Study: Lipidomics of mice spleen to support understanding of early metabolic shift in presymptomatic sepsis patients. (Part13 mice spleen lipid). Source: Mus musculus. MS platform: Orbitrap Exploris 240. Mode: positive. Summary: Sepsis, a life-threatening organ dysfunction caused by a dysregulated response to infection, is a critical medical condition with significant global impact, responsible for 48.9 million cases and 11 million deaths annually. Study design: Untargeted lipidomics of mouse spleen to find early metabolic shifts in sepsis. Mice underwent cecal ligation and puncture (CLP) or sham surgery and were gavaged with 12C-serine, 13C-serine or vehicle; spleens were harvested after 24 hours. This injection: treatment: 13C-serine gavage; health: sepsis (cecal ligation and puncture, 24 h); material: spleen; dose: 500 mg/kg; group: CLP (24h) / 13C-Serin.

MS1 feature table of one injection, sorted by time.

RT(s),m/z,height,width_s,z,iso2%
863,1369.270,7.3e5,10,-,-
863,1372.364,6.0e5,7,-,-
863,1334.216,3.8e5,10,1,-
863,1372.270,3.7e5,8,-,-
863,438.379,3.6e5,175,-,-
863,686.585,4.0e6,4,1,18
863,707.704,2.9e6,4,1,20
863,1318.232,2.5e6,3,1,60
863,1478.241,1.7e6,25,1,-
863,1296.282,5.4e5,20,1,-
863,1280.369,5.2e5,6,1,96
863,749.750,4.4e5,3,-,-
863,738.596,4.2e5,3,-,-
863,735.733,3.8e5,3,-,-
864,1292.215,4.2e5,3,-,-
865,892.244,3.5e6,3,1,71
865,644.596,3.0e6,4,1,19
865,604.603,1.8e6,4,1,17
865,695.702,1.6e6,4,1,-
865,1177.211,1.1e6,4,1,67
865,1176.210,8.4e5,3,-,-
865,1232.273,8.3e5,3,1,103
865,1354.255,7.9e5,8,-,-
865,720.614,7.4e5,4,1,-
865,1356.253,6.3e5,6,-,-
865,1481.241,6.3e5,23,1,-
865,850.655,5.8e5,5,-,-
865,794.686,5.8e5,6,1,-
865,660.570,4.4e5,3,-,-
865,1310.401,3.5e5,5,-,-
865,1273.259,7.1e5,14,-,-
865,852.650,5.8e5,4,-,-
865,1306.398,4.5e5,8,1,-
865,1249.329,4.2e5,13,1,99
866,1382.290,4.6e6,26,-,-
866,906.259,3.8e6,3,1,75
866,1477.243,1.4e6,24,-,-
866,817.715,7.2e5,4,-,-
866,1264.354,3.3e6,4,1,50
866,1262.356,2.2e6,4,1,-
867,1369.604,3.4e6,4,1,79
867,1335.347,2.3e6,3,1,51
867,299.062,1.3e6,4,-,-
867,1333.346,1.2e6,4,-,-
867,203.086,9.4e5,5,-,-
867,1112.343,7.3e5,4,1,-
867,1439.461,6.4e5,3,1,72
867,1309.400,5.4e5,6,-,-
867,342.103,5.4e5,3,-,-
867,1420.391,5.3e5,3,1,76
867,628.195,5.2e5,6,-,-
867,342.720,5.1e5,3,-,-
867,935.730,4.6e5,7,-,-
867,930.775,4.6e5,9,1,-
867,1224.341,4.5e5,10,-,-
867,342.339,3.9e5,3,2,-
867,429.089,3.6e5,5,-,-
868,1369.166,4.3e6,4,1,85
868,1389.308,3.1e6,4,1,-
868,1369.209,2.9e6,4,1,85
868,1368.165,2.9e6,4,-,-
868,1368.604,2.5e6,4,-,-
868,1395.398,1.7e6,3,-,-
868,1334.347,1.6e6,3,-,-
868,1371.557,1.6e6,5,-,-
868,1354.359,1.5e6,3,1,-
868,359.028,1.3e6,4,1,-
868,1369.666,1.2e6,5,-,-
868,1369.102,1.2e6,3,-,-
868,1353.356,1.1e6,3,-,-
868,355.070,9.6e5,5,-,-
868,1373.600,9.5e5,4,-,-
868,1128.389,8.3e5,3,1,-
868,1373.202,8.3e5,3,-,-
868,1383.394,7.6e5,5,1,52
868,285.010,7.6e5,3,-,-
868,1126.391,7.1e5,4,1,-
868,268.979,6.8e5,4,-,-
868,445.120,6.0e5,3,-,-
868,342.353,5.9e5,4,2,-
868,1428.356,5.6e5,4,-,-
868,342.603,5.3e5,3,-,-
868,1394.403,5.2e5,3,-,-
868,928.761,5.0e5,7,1,-
868,818.262,4.8e5,5,1,95
868,897.666,4.7e5,6,-,-
868,225.043,4.2e5,3,-,-
868,342.589,4.1e5,4,-,-
868,343.101,4.1e5,3,-,-
868,666.688,3.8e5,15,-,-
868,1387.288,1.9e6,12,-,-
868,1409.410,1.6e6,5,-,-
868,1476.241,1.1e6,25,-,-
868,951.288,6.0e5,4,1,-
868,1098.360,5.1e5,3,-,-
868,950.286,4.4e5,4,-,-
868,1084.306,4.1e5,5,-,-
868,758.222,3.6e5,18,1,-
869,1101.214,8.1e5,7,1,58
869,288.922,6.7e5,58,-,-
869,1191.264,5.0e5,5,1,-
869,368.425,4.0e5,21,-,-
870,1100.214,7.3e5,7,-,-
870,829.716,5.1e5,7,-,-
870,898.174,4.1e5,7,-,-
872,1041.246,1.2e6,4,1,63
872,1040.245,1.0e6,4,-,-
872,1300.369,3.7e5,5,-,-
872,1235.364,7.9e5,3,1,83
872,1234.364,6.1e5,3,-,-
873,1263.389,6.1e5,3,1,-
874,650.645,3.1e6,4,1,36
874,1272.259,1.7e6,16,-,-
874,672.626,1.7e6,4,1,27
874,962.322,1.1e6,3,1,67
874,723.733,7.1e5,4,-,-
874,656.583,5.9e5,6,1,-
874,1368.279,4.4e5,5,1,-
875,844.277,6.9e5,4,-,-
875,548.504,6.3e5,27,-,-
875,845.278,6.0e5,4,-,-
875,846.276,5.9e5,3,-,-
876,202.078,4.7e6,5,-,-
876,1230.409,2.4e6,3,1,98
876,1356.320,1.8e6,8,1,-
876,682.599,1.4e6,4,1,-
876,1229.401,9.4e5,3,-,-
876,299.062,7.7e5,3,-,-
876,1294.284,7.0e5,8,1,-
876,355.070,6.5e5,5,-,-
876,1429.376,5.4e5,3,-,-
876,1111.290,5.0e5,3,-,-
876,738.660,4.3e5,5,-,-
876,685.436,4.0e5,16,-,-
876,1072.307,3.9e5,40,-,-
876,1216.402,3.4e6,3,1,-
876,359.028,8.8e5,3,1,-
876,203.086,8.2e5,5,-,-
876,1112.288,7.9e5,3,-,-
876,1215.384,7.8e5,3,-,-
876,1431.378,6.1e5,3,-,-
876,268.978,5.9e5,4,-,-
876,687.553,5.6e5,4,1,-
876,1176.348,3.9e5,3,-,-
877,833.278,7.9e5,3,1,47
877,1354.334,6.6e5,5,1,-
878,1204.314,4.0e6,3,-,-
878,1262.362,3.2e6,5,1,108
878,708.614,1.5e6,5,1,-
878,1260.377,1.2e6,3,1,-
878,1131.334,1.0e6,4,1,64
878,832.278,8.9e5,3,-,-
878,1130.331,7.1e5,4,-,-
878,713.569,6.4e5,5,1,-
878,1248.340,5.1e5,5,1,-
878,1236.326,5.0e5,4,1,-
878,705.579,3.5e5,3,-,-
878,681.580,4.8e5,3,-,-
878,764.677,3.8e5,6,-,-
878,1235.326,3.6e5,5,-,-
879,1084.346,7.2e5,3,1,101
880,1056.277,2.3e6,4,1,89
880,636.629,1.7e6,4,1,-
880,658.612,1.2e6,4,1,-
880,709.718,5.6e5,3,1,-
880,618.619,5.2e5,4,1,-
881,1484.439,3.6e6,3,1,-
881,1443.166,2.3e6,3,1,86
881,1443.641,1.8e6,3,1,-
881,1463.327,1.7e6,3,1,-
881,1442.166,1.5e6,3,-,-
881,1446.637,1.2e6,3,-,-
881,1443.099,9.7e5,3,2,-
881,1412.372,9.2e5,9,1,-
881,355.070,8.2e5,3,-,-
881,1469.427,8.0e5,3,-,-
881,1428.375,7.8e5,3,1,106
881,299.062,6.8e5,5,-,-
881,359.028,6.7e5,3,-,-
881,1407.359,6.7e5,3,1,-
881,1446.094,5.5e5,3,-,-
881,1427.377,5.3e5,3,-,-
881,702.214,4.0e5,48,-,-
881,1483.424,8.8e5,5,-,-
881,1458.417,4.7e5,3,1,61
882,1416.278,2.1e6,32,1,-
882,1387.286,7.3e5,4,-,-
882,482.405,4.5e5,65,-,-
883,846.695,1.1e6,5,1,28
883,1221.345,4.1e5,18,-,-
884,1414.371,9.9e5,10,1,-
884,872.710,8.4e5,8,1,-
885,1200.410,6.6e5,4,1,-
885,1362.308,4.0e5,16,1,-
885,1172.375,3.6e5,3,1,93
885,966.263,1.7e6,4,1,83
885,996.310,8.7e5,3,1,82
886,846.293,6.9e5,4,-,-
886,909.716,4.7e5,5,1,-
886,922.724,4.2e5,5,1,-
886,1064.426,4.1e5,3,1,69
887,607.566,2.0e6,4,1,-
887,684.651,1.7e6,3,1,-
887,341.305,1.5e6,3,1,-
887,1473.339,1.4e6,31,1,99
887,670.634,1.4e6,3,1,-
887,930.773,8.3e5,7,1,-
887,847.293,7.9e5,3,1,30
887,715.545,7.2e5,4,1,-
887,625.577,7.0e5,3,1,-
887,932.789,6.4e5,7,1,-
887,904.759,5.7e5,8,1,-
887,1288.104,5.4e5,3,1,49
887,937.745,5.1e5,5,1,-
887,698.665,5.0e5,3,1,-
887,1426.447,4.5e5,4,1,46
887,696.614,4.4e5,4,1,23
887,1472.337,9.5e5,11,-,-
887,935.731,6.2e5,5,1,-
887,1308.384,4.6e5,3,1,-
888,986.837,3.8e5,5,1,-
888,1488.258,3.5e5,7,1,-
889,1149.327,5.5e5,3,-,-
889,888.765,5.2e5,10,1,27
889,722.630,4.6e5,6,1,-
890,1212.291,6.7e5,7,1,-
890,1234.323,4.5e5,5,1,93
890,893.720,4.4e5,7,1,-
890,688.640,4.2e5,4,1,-
891,1209.292,4.7e6,5,1,-
891,1368.183,2.7e6,3,1,-
891,1290.421,2.3e6,3,1,-
891,1424.245,1.4e6,3,1,-
891,1160.184,1.1e6,4,1,78
891,1249.234,9.3e5,3,1,99
891,1159.184,8.6e5,3,-,-
891,1250.340,3.7e5,17,1,-
891,202.078,3.2e6,4,-,-
891,1304.428,1.6e6,3,1,-
891,1263.587,8.8e5,3,1,73
891,634.649,7.3e5,4,1,-
891,1263.199,7.2e5,3,1,-
891,914.782,6.9e5,9,1,-
891,1303.418,6.8e5,3,-,-
891,1263.545,6.7e5,3,1,52
891,1296.280,5.8e5,5,-,-
891,1310.306,5.6e5,6,1,-
891,203.086,5.6e5,4,-,-
891,1284.327,5.4e5,5,1,98
891,707.740,5.2e5,4,1,-
891,1329.320,4.5e5,6,-,-
891,1429.353,4.5e5,4,1,105
891,359.029,4.3e5,6,1,-
891,1185.305,4.0e5,3,1,-
891,1486.260,3.7e5,8,1,-
891,1289.404,3.6e5,4,-,-
892,1458.232,4.3e6,11,-,-
892,997.311,6.1e5,3,-,-
892,919.736,5.7e5,9,1,-
892,996.311,4.7e5,3,-,-
892,355.070,4.6e5,6,-,-
893,1205.349,6.0e5,3,-,-
893,1204.345,4.8e5,4,-,-
893,917.255,4.0e5,5,-,-
893,1278.332,1.8e6,4,1,-
893,1036.341,7.7e5,3,1,89
893,1334.395,7.2e5,3,1,-
893,684.614,4.7e5,15,1,-
894,1416.374,6.1e5,10,1,-
894,650.645,3.7e6,4,1,16
894,672.627,2.6e6,4,1,15
894,632.634,1.1e6,4,1,-
894,723.734,1.0e6,4,1,19
895,1158.363,4.3e5,3,1,89
896,964.338,2.9e6,3,1,77
896,744.654,2.4e6,6,1,16
896,912.766,4.7e5,9,1,-
896,1336.247,3.6e5,4,1,-
897,758.670,2.6e6,9,1,14
897,1364.279,2.4e6,5,1,-
897,738.549,1.2e6,13,1,18
897,732.617,1.1e6,6,1,21
897,800.716,6.6e5,6,1,-
897,786.701,5.5e5,5,1,-
898,753.546,4.1e5,7,1,35
898,1146.326,1.6e6,5,1,-
898,833.584,1.5e6,4,1,-
898,1338.302,4.2e5,7,1,-
899,1399.267,3.4e6,17,1,93
899,1398.266,2.4e6,16,-,-
899,816.603,4.3e5,4,-,-
900,1457.328,1.1e6,17,-,-
900,1274.429,5.7e5,3,1,105
900,968.828,3.7e5,9,-,-
900,1383.401,3.6e5,3,1,-
902,1459.329,3.9e5,16,-,-
903,1040.281,8.7e5,4,-,-
904,1455.330,1.2e6,16,1,-
904,1041.282,9.6e5,3,1,60
904,1454.329,8.0e5,17,-,-
904,1458.330,6.5e5,16,-,-
904,1299.346,5.7e5,10,1,33
904,710.629,3.6e5,4,-,-
904,1364.437,1.1e6,3,1,105
904,1378.446,9.1e5,4,1,-
904,1296.350,7.1e5,11,1,-
904,1337.201,4.8e5,3,-,-
904,1353.415,3.9e5,3,-,-
904,359.028,3.5e5,3,-,-
905,1339.307,1.3e6,15,1,76
905,804.736,6.6e5,3,2,-
905,838.670,5.6e5,4,-,-
905,203.086,4.3e5,5,-,-
906,920.312,6.2e5,3,1,56
906,839.671,4.8e5,5,-,-
906,1394.372,4.6e5,6,1,97
907,1298.346,7.7e5,11,-,-
907,1353.344,1.4e6,3,1,87
907,1352.344,9.3e5,3,-,-
907,1280.370,4.2e5,3,1,-
907,1408.416,3.6e5,3,1,-
908,1248.249,1.8e6,7,1,-
909,890.780,7.2e5,9,1,23
909,1250.249,2.2e6,7,1,48
909,895.736,5.4e5,9,1,-
910,921.751,7.1e5,9,1,-
911,1491.007,1.1e6,5,1,43
911,916.797,9.2e5,9,1,-
911,1110.360,6.0e5,4,1,107
911,1445.944,3.9e5,4,1,46
911,1440.990,2.0e6,5,1,38
911,1489.318,5.3e5,27,1,-
911,1475.340,4.9e5,5,1,-
912,990.274,3.8e5,4,2,-
913,1038.357,1.6e6,4,1,90
913,944.827,8.0e5,6,1,-
913,788.677,5.5e5,11,1,20
913,972.857,4.5e5,7,1,-
913,888.766,4.4e5,9,1,-
913,1292.385,3.7e6,3,1,-
913,1471.959,1.5e6,5,1,54
913,1449.979,9.3e5,4,1,50
913,970.844,6.6e5,10,1,-
913,670.635,5.0e5,3,1,-
913,1348.449,3.7e5,4,1,-
914,675.591,4.3e5,4,1,-
916,841.747,2.1e6,3,2,-
916,841.246,1.1e6,3,-,-
916,1356.309,5.2e5,9,-,-
917,1491.316,4.6e5,39,-,-
917,1439.459,1.2e6,3,1,84
917,1493.022,1.1e6,5,1,41
917,1438.457,8.4e5,4,-,-
918,1156.402,4.6e6,3,1,101
918,1452.463,9.6e5,3,1,-
918,914.782,6.1e5,9,1,-
918,1451.457,4.2e5,4,-,-
918,919.737,3.8e5,12,-,-
918,1212.464,3.8e5,3,1,-
918,1488.318,3.5e5,22,-,-
919,1114.299,5.1e5,3,1,-
920,1426.369,5.1e5,4,1,-
920,712.645,4.3e5,13,1,-
921,1027.283,4.2e5,4,2,-
924,764.676,5.1e5,5,1,16
925,1443.006,8.5e5,7,1,41
926,878.256,3.6e6,3,-,-
926,1128.316,3.0e6,3,1,-
926,1367.404,2.7e6,3,1,85
926,1366.404,1.9e6,4,-,-
926,790.692,7.2e5,6,1,22
926,1184.378,5.8e5,3,1,95
927,1473.975,1.1e6,5,1,45
928,1113.377,1.0e6,4,1,59
928,1112.375,8.9e5,4,-,-
928,1451.995,5.2e5,5,1,40
928,371.241,3.9e5,64,1,-
928,756.702,6.1e5,4,1,25
928,946.771,3.7e5,7,1,40
929,1495.037,1.3e6,5,1,36
929,816.708,1.2e6,5,1,24
929,821.663,5.8e5,6,1,20
929,837.638,4.1e5,5,1,-
929,623.002,3.7e5,4,2,-
930,1064.292,3.7e5,4,-,-
930,1064.793,8.1e5,4,2,-
932,1230.420,2.6e6,3,1,-
932,842.723,8.9e5,9,1,-
932,898.787,3.5e5,5,1,22
933,847.678,4.5e5,8,1,19
935,868.739,1.3e6,5,1,-
935,873.694,6.4e5,5,1,-
935,961.818,4.9e5,4,1,20
936,889.669,4.6e5,5,1,30
936,1440.422,9.6e5,3,1,-
938,894.755,1.9e6,5,1,27
938,899.710,8.8e5,5,1,27
938,915.684,7.0e5,4,1,28
938,950.816,4.8e5,6,1,27
939,1101.303,4.2e5,4,2,-
